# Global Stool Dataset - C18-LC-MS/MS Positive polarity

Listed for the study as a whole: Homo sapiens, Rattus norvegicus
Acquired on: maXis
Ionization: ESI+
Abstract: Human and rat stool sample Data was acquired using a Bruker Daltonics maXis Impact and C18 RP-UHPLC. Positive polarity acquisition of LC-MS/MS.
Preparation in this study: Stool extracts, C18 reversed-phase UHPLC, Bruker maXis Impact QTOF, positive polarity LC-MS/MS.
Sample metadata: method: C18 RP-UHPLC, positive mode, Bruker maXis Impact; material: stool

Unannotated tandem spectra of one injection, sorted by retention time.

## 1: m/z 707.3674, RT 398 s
707.366 : 100.0%
705.352 : 4.6%
690.360 : 2.3%
689.352 : 3.8%
671.343 : 2.4%
596.353 : 4.9%
595.349 : 12.8%
593.334 : 2.7%
584.288 : 4.0%
583.286 : 14.7%
582.282 : 35.6%
581.268 : 3.7%
580.267 : 7.0%
565.276 : 4.4%
564.272 : 11.0%
546.261 : 2.5%
522.259 : 6.1%
504.250 : 3.6%
470.265 : 6.4%
458.199 : 4.0%
457.197 : 15.4%
456.187 : 3.9%
455.183 : 2.9%
440.189 : 3.8%
439.187 : 14.5%
421.178 : 3.9%
417.201 : 2.4%
397.178 : 6.6%
379.166 : 2.8%
345.180 : 3.0%
344.173 : 5.0%
343.165 : 3.5%
292.118 : 4.0%
291.105 : 3.3%
290.102 : 13.9%
126.093 : 2.2%

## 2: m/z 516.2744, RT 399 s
516.276 : 3.6%
500.304 : 3.6%
457.200 : 15.9%
454.293 : 4.3%
430.253 : 3.6%
355.169 : 6.0%
345.181 : 4.3%
333.148 : 3.6%
313.159 : 10.7%
310.183 : 5.6%
299.238 : 4.0%
292.163 : 5.2%
270.123 : 4.8%
261.196 : 3.4%
252.139 : 5.3%
221.133 : 4.5%
213.161 : 4.8%
210.139 : 3.5%
203.176 : 4.8%
203.105 : 3.9%
198.091 : 3.8%
197.132 : 3.3%
191.077 : 3.5%
187.145 : 3.5%
180.104 : 3.4%
168.104 : 8.2%
163.117 : 11.4%
162.113 : 100.0%
153.127 : 3.9%
151.107 : 4.0%
142.935 : 3.3%
126.092 : 4.7%
119.082 : 3.9%
109.100 : 3.7%
108.079 : 4.2%
102.091 : 3.8%

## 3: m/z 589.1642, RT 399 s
589.166 : 100.0%
530.152 : 31.3%
468.250 : 11.7%
466.230 : 11.1%
464.220 : 11.2%
460.204 : 6.8%
432.237 : 6.6%
424.321 : 6.6%
411.208 : 6.6%
379.165 : 7.1%
361.107 : 12.8%
359.157 : 12.2%
355.269 : 6.8%
354.195 : 6.5%
344.170 : 12.0%
343.165 : 47.7%
310.258 : 7.3%
301.167 : 7.3%
298.130 : 6.5%
281.228 : 7.4%
239.066 : 7.0%
230.115 : 9.4%
229.121 : 9.0%
215.086 : 7.3%
206.079 : 7.4%
203.144 : 7.5%
180.102 : 21.2%
175.115 : 7.0%
168.102 : 8.8%
166.089 : 6.7%
160.081 : 9.3%
143.123 : 8.1%
132.102 : 9.1%
129.103 : 9.5%
126.094 : 12.9%
121.108 : 6.4%

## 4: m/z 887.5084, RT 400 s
885.514 : 100.0%
883.509 : 28.0%
760.430 : 48.2%
729.479 : 22.4%
704.332 : 26.6%
616.398 : 41.9%
595.348 : 23.2%
594.334 : 35.6%
593.335 : 76.2%
592.249 : 23.3%
591.243 : 50.8%
573.286 : 21.9%
485.309 : 34.1%
469.253 : 32.0%
468.248 : 68.6%
456.250 : 28.6%
444.197 : 35.8%
359.158 : 20.8%
351.170 : 31.5%
344.178 : 24.6%
343.165 : 82.0%
342.200 : 35.8%
299.206 : 27.3%
293.186 : 27.9%
288.133 : 21.8%
243.139 : 22.4%
236.128 : 35.8%
233.095 : 25.9%
231.172 : 25.6%
230.113 : 57.4%
215.084 : 23.3%
187.106 : 21.6%
185.093 : 23.6%
180.100 : 29.8%
160.078 : 29.4%
129.101 : 36.2%

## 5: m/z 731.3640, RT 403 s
729.452 : 12.1%
728.446 : 12.2%
630.377 : 14.2%
619.337 : 17.2%
618.333 : 47.0%
617.418 : 18.3%
617.329 : 100.0%
607.277 : 12.0%
573.414 : 12.8%
522.277 : 13.5%
509.275 : 12.5%
493.245 : 19.6%
492.247 : 70.8%
491.240 : 16.1%
448.254 : 12.1%
440.180 : 22.6%
420.182 : 18.5%
367.158 : 15.9%
345.177 : 17.7%
344.171 : 18.3%
317.110 : 26.5%
315.161 : 13.0%
314.139 : 17.3%
301.166 : 13.3%
294.184 : 17.0%
293.188 : 17.4%
287.146 : 12.3%
286.147 : 12.6%
208.099 : 19.5%
206.085 : 14.0%
202.085 : 17.3%
193.084 : 12.2%
184.137 : 12.6%
180.102 : 60.4%
148.076 : 13.7%
136.078 : 14.4%

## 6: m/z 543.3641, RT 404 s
541.430 : 45.6%
541.313 : 42.2%
529.348 : 30.5%
527.342 : 29.7%
525.352 : 62.1%
525.312 : 32.3%
507.339 : 43.0%
490.330 : 35.3%
489.335 : 77.4%
471.319 : 55.4%
460.318 : 33.2%
459.322 : 52.2%
453.306 : 42.4%
442.311 : 33.7%
441.313 : 100.0%
425.245 : 44.8%
418.220 : 36.1%
415.189 : 33.2%
391.098 : 30.8%
346.277 : 31.8%
275.205 : 32.1%
237.160 : 35.3%
229.162 : 30.8%
219.170 : 35.8%
219.137 : 28.9%
213.124 : 29.4%
205.122 : 28.9%
180.100 : 51.5%
179.115 : 28.9%
168.101 : 36.6%
163.074 : 33.7%
154.083 : 39.8%
150.092 : 32.3%
131.081 : 28.9%
126.090 : 30.2%
119.084 : 28.1%

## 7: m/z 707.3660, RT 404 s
707.367 : 100.0%
705.351 : 24.0%
689.360 : 5.6%
596.356 : 14.5%
595.351 : 31.7%
594.343 : 9.7%
593.337 : 8.6%
583.283 : 17.5%
582.280 : 30.7%
581.269 : 24.8%
580.266 : 56.8%
568.266 : 4.4%
564.275 : 9.9%
522.259 : 5.8%
504.247 : 6.2%
471.270 : 4.4%
470.264 : 21.7%
469.260 : 4.9%
468.249 : 4.9%
458.204 : 7.0%
457.198 : 22.1%
456.187 : 16.4%
455.183 : 28.2%
439.188 : 20.4%
437.173 : 4.3%
417.205 : 8.0%
415.185 : 5.0%
413.173 : 4.8%
382.150 : 4.4%
345.180 : 6.0%
344.173 : 10.7%
343.165 : 8.4%
293.186 : 4.3%
292.118 : 14.3%
290.102 : 18.7%
180.103 : 9.0%

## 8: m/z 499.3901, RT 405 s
499.390 : 100.0%
484.328 : 15.8%
483.327 : 18.2%
357.276 : 6.9%
339.276 : 7.1%
321.259 : 6.6%
275.201 : 6.9%
253.204 : 7.8%
253.185 : 7.3%
249.186 : 6.9%
235.174 : 8.5%
227.180 : 7.6%
223.177 : 6.9%
220.136 : 7.7%
208.065 : 7.0%
206.164 : 6.9%
203.140 : 9.2%
201.161 : 7.6%
201.128 : 7.8%
189.123 : 6.9%
187.147 : 7.1%
183.116 : 6.6%
181.163 : 7.1%
180.098 : 7.6%
177.093 : 7.5%
175.115 : 7.1%
175.080 : 9.4%
168.101 : 9.0%
166.091 : 9.4%
161.132 : 7.9%
159.117 : 8.6%
149.134 : 7.0%
149.098 : 9.5%
147.117 : 15.5%
137.058 : 7.4%
135.119 : 8.1%

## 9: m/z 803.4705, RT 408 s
803.471 : 100.0%
801.451 : 23.6%
678.393 : 6.8%
596.357 : 6.9%
595.355 : 6.2%
593.235 : 5.7%
560.352 : 5.7%
528.300 : 5.2%
511.244 : 5.4%
502.284 : 6.5%
481.238 : 6.9%
470.261 : 7.3%
429.276 : 5.7%
395.233 : 6.8%
386.163 : 6.4%
372.211 : 5.3%
366.192 : 7.4%
359.136 : 5.4%
355.245 : 8.7%
354.239 : 5.8%
353.234 : 8.6%
341.239 : 7.4%
305.185 : 5.2%
303.177 : 10.1%
299.131 : 6.5%
293.190 : 6.9%
291.177 : 10.3%
262.108 : 5.3%
241.106 : 5.3%
210.117 : 8.2%
180.103 : 24.9%
177.053 : 5.3%
168.104 : 6.8%
159.096 : 5.3%
147.054 : 5.5%
136.077 : 6.7%

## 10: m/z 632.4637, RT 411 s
632.463 : 42.9%
630.415 : 4.1%
542.435 : 13.1%
488.342 : 8.0%
470.320 : 6.2%
452.306 : 3.7%
428.320 : 3.8%
413.308 : 3.6%
399.309 : 7.7%
398.309 : 16.8%
390.304 : 5.6%
375.311 : 12.7%
374.305 : 14.5%
345.147 : 9.2%
344.174 : 3.5%
303.178 : 4.6%
295.146 : 4.7%
293.189 : 5.9%
287.136 : 4.5%
260.166 : 5.2%
259.166 : 13.7%
257.122 : 4.2%
241.154 : 7.6%
224.149 : 23.2%
223.144 : 100.0%
222.159 : 9.0%
207.110 : 3.5%
180.102 : 5.5%
168.101 : 4.2%
166.083 : 6.5%
164.105 : 13.0%
163.124 : 11.0%
145.134 : 10.8%
139.099 : 4.4%
129.103 : 4.3%
126.091 : 8.5%

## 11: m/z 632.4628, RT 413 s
632.463 : 32.9%
544.430 : 3.4%
542.432 : 8.9%
489.337 : 5.1%
488.423 : 3.6%
488.338 : 13.0%
484.301 : 3.2%
471.333 : 3.2%
470.326 : 11.0%
399.307 : 4.4%
398.305 : 23.4%
390.301 : 12.0%
375.306 : 6.2%
374.307 : 23.7%
345.145 : 5.7%
305.184 : 3.2%
300.118 : 3.4%
297.128 : 3.1%
259.166 : 12.5%
250.162 : 3.3%
241.156 : 10.5%
224.147 : 21.1%
223.144 : 100.0%
222.159 : 8.3%
218.119 : 3.3%
180.102 : 7.8%
168.102 : 4.4%
164.136 : 3.7%
164.107 : 7.5%
163.122 : 5.6%
145.136 : 9.7%
133.100 : 3.7%
129.101 : 3.9%
128.106 : 5.9%
126.092 : 3.5%
96.046 : 3.2%

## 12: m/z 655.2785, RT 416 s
655.278 : 100.0%
653.444 : 3.8%
653.386 : 7.4%
652.413 : 4.0%
609.428 : 4.7%
582.244 : 4.6%
530.283 : 3.8%
431.273 : 5.4%
390.310 : 6.1%
385.309 : 5.5%
361.178 : 4.4%
355.265 : 4.7%
347.102 : 5.0%
303.169 : 5.0%
301.156 : 4.6%
299.138 : 4.2%
297.159 : 3.8%
293.185 : 6.3%
291.114 : 5.0%
238.108 : 5.6%
236.128 : 26.4%
223.115 : 3.9%
219.149 : 5.6%
218.119 : 9.9%
200.108 : 4.8%
195.128 : 5.8%
194.119 : 4.9%
194.083 : 5.6%
180.102 : 11.8%
171.152 : 5.1%
168.104 : 10.5%
166.085 : 5.8%
150.092 : 5.4%
130.090 : 4.0%
126.094 : 4.6%
120.082 : 5.1%

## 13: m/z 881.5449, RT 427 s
595.344 : 2.5%
465.153 : 2.2%
464.157 : 3.7%
391.285 : 4.0%
390.275 : 2.4%
389.271 : 3.2%
375.286 : 5.0%
374.276 : 17.7%
373.274 : 67.9%
372.254 : 2.3%
371.256 : 4.5%
359.285 : 2.5%
358.337 : 2.8%
358.284 : 13.6%
357.278 : 53.5%
356.269 : 23.0%
355.263 : 100.0%
339.267 : 5.6%
337.252 : 7.3%
320.248 : 2.2%
319.239 : 2.8%
310.257 : 2.4%
261.180 : 3.7%
249.184 : 2.2%
245.153 : 5.5%
243.212 : 5.3%
231.140 : 2.1%
227.143 : 2.3%
201.162 : 3.5%
195.139 : 2.2%
189.167 : 3.0%
181.119 : 3.2%
180.100 : 4.2%
173.132 : 2.3%
159.117 : 2.2%
135.117 : 3.7%

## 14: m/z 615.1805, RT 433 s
615.179 : 100.0%
613.430 : 4.2%
612.474 : 4.7%
557.172 : 7.5%
556.168 : 22.2%
537.053 : 4.0%
470.259 : 4.0%
451.313 : 5.2%
443.233 : 5.3%
423.247 : 4.6%
399.297 : 4.0%
355.263 : 12.8%
345.211 : 4.6%
324.193 : 5.3%
317.243 : 4.5%
313.156 : 6.3%
306.176 : 6.3%
301.218 : 4.0%
301.153 : 4.9%
274.157 : 4.0%
272.132 : 4.0%
221.128 : 4.8%
211.128 : 4.0%
207.136 : 4.0%
205.126 : 4.1%
198.056 : 5.3%
187.141 : 6.9%
175.150 : 5.7%
168.102 : 5.7%
166.084 : 4.7%
165.142 : 6.9%
151.158 : 4.0%
148.073 : 13.1%
125.096 : 5.8%
119.091 : 4.2%
91.054 : 4.3%

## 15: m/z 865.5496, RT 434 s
470.271 : 2.4%
465.286 : 2.5%
414.299 : 2.9%
397.272 : 4.1%
394.296 : 2.6%
391.198 : 2.4%
390.279 : 3.0%
375.290 : 2.7%
373.269 : 4.7%
371.256 : 3.8%
370.204 : 2.4%
359.286 : 6.6%
358.281 : 27.1%
357.279 : 100.0%
356.274 : 3.3%
355.264 : 3.9%
353.242 : 3.3%
345.219 : 4.4%
340.273 : 3.6%
339.268 : 18.4%
322.260 : 2.6%
321.257 : 2.9%
301.213 : 3.0%
301.118 : 2.8%
275.195 : 2.8%
271.061 : 2.5%
269.218 : 2.5%
229.194 : 3.0%
189.165 : 2.7%
182.124 : 2.9%
181.120 : 2.5%
180.101 : 2.4%
175.149 : 3.1%
167.110 : 2.4%
159.117 : 2.3%
149.132 : 2.9%

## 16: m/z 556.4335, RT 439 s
554.383 : 7.6%
520.300 : 6.0%
512.210 : 10.0%
466.403 : 7.0%
432.262 : 5.5%
414.247 : 6.7%
412.310 : 6.4%
358.283 : 5.6%
357.278 : 9.2%
323.277 : 5.8%
322.276 : 29.8%
298.274 : 23.3%
277.139 : 5.6%
277.092 : 9.2%
275.069 : 5.5%
241.155 : 5.4%
229.199 : 6.1%
229.162 : 5.8%
225.151 : 6.2%
224.149 : 11.6%
223.144 : 100.0%
222.161 : 8.2%
207.116 : 5.2%
185.135 : 5.6%
181.135 : 7.0%
180.099 : 12.4%
173.137 : 6.2%
165.117 : 5.3%
164.108 : 6.0%
162.111 : 10.9%
157.134 : 10.9%
147.115 : 5.3%
145.135 : 10.8%
128.107 : 5.6%
126.093 : 8.8%
111.083 : 7.0%

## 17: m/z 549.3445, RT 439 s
549.339 : 5.8%
547.412 : 8.0%
547.361 : 9.2%
531.361 : 4.7%
531.323 : 4.8%
529.215 : 13.6%
511.205 : 13.8%
493.197 : 12.6%
413.236 : 19.0%
400.275 : 4.5%
395.229 : 10.7%
373.268 : 4.6%
305.186 : 7.4%
299.171 : 6.6%
289.150 : 5.0%
258.168 : 4.8%
257.165 : 34.6%
255.152 : 5.2%
247.172 : 5.2%
245.162 : 9.4%
244.098 : 5.1%
239.158 : 4.5%
203.102 : 4.9%
189.125 : 7.8%
181.108 : 10.7%
180.101 : 100.0%
171.117 : 5.8%
171.079 : 5.7%
162.114 : 5.3%
135.094 : 4.5%
134.097 : 14.2%
129.071 : 4.6%
124.079 : 4.8%
121.107 : 5.9%
120.082 : 5.5%
119.085 : 5.0%

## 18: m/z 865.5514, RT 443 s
595.349 : 3.0%
501.325 : 2.8%
473.308 : 4.0%
472.305 : 7.5%
459.138 : 2.4%
448.312 : 2.6%
431.241 : 2.5%
421.239 : 3.0%
414.300 : 2.7%
397.269 : 2.9%
391.286 : 3.2%
375.296 : 5.3%
374.279 : 2.7%
373.273 : 9.1%
359.287 : 2.9%
358.281 : 26.6%
357.280 : 100.0%
356.266 : 3.5%
355.265 : 3.1%
339.270 : 10.1%
327.265 : 3.2%
321.260 : 4.8%
291.168 : 3.1%
275.202 : 2.5%
249.189 : 3.2%
247.169 : 2.6%
243.211 : 5.0%
229.195 : 3.2%
221.157 : 4.3%
195.136 : 2.5%
180.109 : 2.7%
175.149 : 4.1%
155.070 : 4.7%
147.119 : 2.4%
133.103 : 2.6%
107.087 : 2.8%

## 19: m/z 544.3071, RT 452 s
486.235 : 2.6%
485.232 : 11.7%
384.206 : 2.7%
383.201 : 4.0%
342.197 : 2.1%
341.189 : 5.6%
280.174 : 2.2%
180.103 : 3.5%
163.115 : 11.3%
162.113 : 100.0%

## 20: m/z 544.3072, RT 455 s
542.383 : 2.8%
541.316 : 2.7%
527.368 : 2.7%
486.242 : 4.4%
485.231 : 18.5%
429.310 : 3.1%
412.327 : 3.2%
385.201 : 2.4%
383.204 : 3.7%
365.151 : 2.4%
341.185 : 7.9%
333.205 : 3.1%
319.245 : 2.3%
305.170 : 2.4%
283.181 : 2.9%
281.178 : 2.7%
280.171 : 4.9%
261.146 : 2.5%
241.189 : 2.5%
227.141 : 3.3%
221.158 : 2.9%
217.119 : 3.1%
213.166 : 3.6%
193.120 : 2.6%
191.144 : 2.3%
183.115 : 2.3%
180.101 : 5.9%
177.093 : 4.9%
175.156 : 3.1%
163.117 : 6.1%
162.112 : 100.0%
162.023 : 2.4%
159.116 : 2.7%
155.104 : 2.3%
145.101 : 2.7%
103.039 : 4.2%

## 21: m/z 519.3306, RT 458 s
519.328 : 100.0%
517.365 : 70.4%
501.327 : 17.2%
500.343 : 10.7%
499.352 : 35.0%
499.312 : 10.6%
484.316 : 11.1%
473.203 : 10.2%
463.290 : 22.7%
432.254 : 11.6%
431.250 : 20.9%
413.237 : 11.9%
401.353 : 11.6%
383.330 : 12.9%
279.168 : 9.9%
249.185 : 11.9%
239.160 : 9.9%
238.104 : 10.7%
223.146 : 9.6%
221.156 : 14.0%
205.123 : 11.7%
203.180 : 10.3%
180.100 : 9.5%
175.149 : 10.2%
175.116 : 11.3%
168.103 : 12.3%
163.145 : 10.8%
161.134 : 9.6%
157.100 : 15.8%
147.078 : 10.6%
145.137 : 10.9%
142.936 : 10.1%
131.083 : 15.8%
121.101 : 14.8%
107.086 : 9.8%
105.070 : 18.0%

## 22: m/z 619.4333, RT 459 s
619.434 : 55.1%
558.017 : 29.1%
541.010 : 9.1%
540.009 : 85.1%
531.409 : 12.4%
530.405 : 18.1%
529.401 : 87.3%
488.340 : 16.0%
478.989 : 9.9%
477.992 : 34.4%
476.334 : 20.5%
475.994 : 27.8%
471.328 : 9.7%
455.993 : 16.8%
428.315 : 7.5%
415.974 : 13.5%
413.978 : 17.5%
411.291 : 11.8%
398.304 : 10.7%
393.971 : 18.5%
375.309 : 33.1%
374.306 : 100.0%
353.964 : 8.9%
351.962 : 7.9%
337.234 : 6.3%
331.955 : 17.0%
316.172 : 12.4%
315.169 : 48.4%
291.940 : 7.1%
289.945 : 7.1%
246.135 : 17.0%
228.122 : 16.8%
203.087 : 8.0%
202.083 : 34.9%
200.130 : 14.3%
125.992 : 7.1%

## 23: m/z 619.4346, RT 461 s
619.432 : 69.1%
558.020 : 30.1%
541.007 : 9.4%
540.008 : 76.8%
530.403 : 30.3%
529.403 : 94.3%
488.340 : 15.5%
483.394 : 7.3%
477.992 : 41.2%
477.340 : 7.2%
476.339 : 22.2%
475.996 : 26.2%
455.991 : 14.4%
428.317 : 12.4%
416.970 : 6.9%
415.969 : 11.0%
411.289 : 9.6%
393.974 : 17.1%
376.313 : 8.3%
375.311 : 33.4%
374.307 : 100.0%
371.972 : 8.0%
337.233 : 12.3%
331.955 : 13.1%
329.958 : 7.1%
315.169 : 20.5%
289.945 : 7.9%
247.132 : 7.2%
246.134 : 17.6%
245.150 : 11.3%
228.126 : 15.5%
227.137 : 7.8%
202.082 : 13.0%
200.128 : 14.7%
199.144 : 6.8%
180.104 : 7.0%

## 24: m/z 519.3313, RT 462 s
519.330 : 100.0%
517.437 : 47.1%
517.359 : 23.2%
517.322 : 31.5%
503.349 : 8.2%
499.358 : 7.5%
495.258 : 8.6%
467.280 : 10.9%
465.260 : 8.2%
463.291 : 13.3%
450.263 : 9.3%
449.264 : 11.3%
448.242 : 11.5%
431.246 : 27.9%
423.374 : 7.7%
413.242 : 23.9%
263.249 : 9.0%
250.142 : 8.7%
227.177 : 8.5%
227.147 : 10.8%
215.180 : 10.4%
203.178 : 9.1%
197.130 : 7.7%
189.125 : 16.3%
187.148 : 9.8%
180.102 : 7.8%
173.133 : 10.6%
171.120 : 11.4%
149.098 : 8.8%
147.080 : 11.1%
142.122 : 8.2%
135.120 : 14.6%
133.101 : 14.2%
119.088 : 8.8%
107.086 : 8.6%
105.069 : 9.5%

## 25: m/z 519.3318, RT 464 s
519.331 : 100.0%
517.437 : 26.4%
517.315 : 48.7%
503.334 : 8.4%
502.316 : 7.1%
501.316 : 14.5%
499.363 : 7.3%
499.308 : 8.1%
495.264 : 7.1%
467.270 : 17.4%
450.270 : 12.4%
449.317 : 10.0%
449.260 : 29.5%
447.250 : 8.6%
432.252 : 8.8%
431.249 : 28.6%
414.236 : 7.7%
413.239 : 18.0%
397.275 : 7.9%
395.227 : 9.0%
347.158 : 6.8%
283.172 : 8.6%
247.175 : 8.9%
227.143 : 8.2%
191.112 : 7.0%
189.128 : 6.9%
185.134 : 11.6%
180.105 : 6.9%
173.133 : 14.1%
167.105 : 7.9%
163.112 : 7.9%
159.148 : 11.3%
157.103 : 11.6%
145.103 : 19.8%
133.099 : 9.2%
105.069 : 7.1%

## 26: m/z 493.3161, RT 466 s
493.314 : 100.0%
491.397 : 20.3%
491.295 : 38.1%
459.319 : 15.8%
458.385 : 17.8%
397.271 : 15.4%
357.279 : 21.1%
323.201 : 15.5%
287.176 : 15.1%
275.172 : 15.1%
233.163 : 15.9%
219.113 : 18.2%
203.142 : 19.1%
187.146 : 16.2%
179.114 : 16.5%
175.112 : 23.0%
173.135 : 26.2%
169.099 : 18.5%
165.089 : 17.1%
163.072 : 16.5%
161.133 : 22.8%
159.114 : 20.8%
151.076 : 15.6%
149.129 : 18.5%
149.096 : 32.7%
147.118 : 23.8%
147.081 : 20.9%
137.134 : 16.8%
135.116 : 26.5%
133.101 : 30.9%
133.062 : 16.8%
131.085 : 33.3%
127.114 : 16.1%
121.100 : 21.9%
109.100 : 15.4%
107.085 : 20.3%

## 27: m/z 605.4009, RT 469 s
605.400 : 15.7%
465.255 : 6.8%
448.246 : 9.5%
447.243 : 27.1%
430.236 : 5.2%
429.232 : 14.8%
413.265 : 5.1%
411.260 : 6.4%
411.222 : 7.8%
410.761 : 27.5%
410.259 : 60.8%
403.258 : 4.2%
402.258 : 18.1%
401.756 : 69.4%
401.254 : 100.0%
393.249 : 11.9%
392.750 : 55.8%
392.250 : 82.0%
374.279 : 8.1%
373.275 : 13.1%
356.266 : 11.6%
355.265 : 55.0%
338.253 : 4.7%
337.253 : 10.6%
319.244 : 5.1%
310.262 : 10.6%
309.259 : 30.9%
255.176 : 4.3%
245.151 : 6.1%
219.139 : 6.0%
215.179 : 12.6%
199.147 : 4.4%
149.134 : 5.7%
145.102 : 9.7%
135.116 : 5.5%
109.101 : 5.1%

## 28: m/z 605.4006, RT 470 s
605.399 : 18.8%
603.392 : 6.7%
466.267 : 5.8%
448.247 : 12.1%
447.242 : 31.3%
430.230 : 9.1%
429.233 : 25.3%
413.260 : 6.4%
412.756 : 7.0%
411.261 : 9.2%
411.224 : 11.8%
410.761 : 37.8%
410.259 : 46.9%
402.258 : 14.2%
401.758 : 50.3%
401.254 : 100.0%
393.253 : 19.7%
392.750 : 42.3%
392.248 : 78.5%
374.276 : 15.6%
373.274 : 21.8%
356.266 : 18.6%
355.265 : 55.4%
337.252 : 14.1%
310.262 : 13.2%
309.259 : 49.6%
301.150 : 5.5%
299.139 : 5.7%
245.154 : 6.4%
227.145 : 7.1%
215.180 : 5.3%
201.163 : 6.1%
193.122 : 6.1%
180.101 : 6.7%
145.101 : 9.4%
121.101 : 6.2%

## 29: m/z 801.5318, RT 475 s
414.272 : 8.5%
413.268 : 39.2%
412.257 : 25.8%
411.254 : 100.0%

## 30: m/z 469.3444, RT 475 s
469.345 : 100.0%
452.334 : 7.8%
451.335 : 31.0%
445.230 : 8.0%
433.325 : 2.9%
427.221 : 3.0%
423.349 : 2.4%
417.305 : 3.1%
413.269 : 2.3%
412.328 : 2.7%
411.250 : 6.3%
407.346 : 4.0%
405.329 : 2.5%
357.276 : 2.9%
287.207 : 3.4%
285.246 : 2.7%
259.204 : 2.3%
245.156 : 3.0%
231.142 : 2.5%
221.154 : 2.3%
203.138 : 2.4%
201.165 : 3.2%
199.184 : 2.4%
199.144 : 2.4%
197.132 : 2.4%
171.113 : 2.4%
165.127 : 2.4%
163.109 : 3.1%
162.101 : 2.6%
149.135 : 2.6%
145.099 : 3.9%
135.081 : 3.9%
133.105 : 3.6%
123.087 : 2.4%
119.089 : 2.7%
109.099 : 2.3%
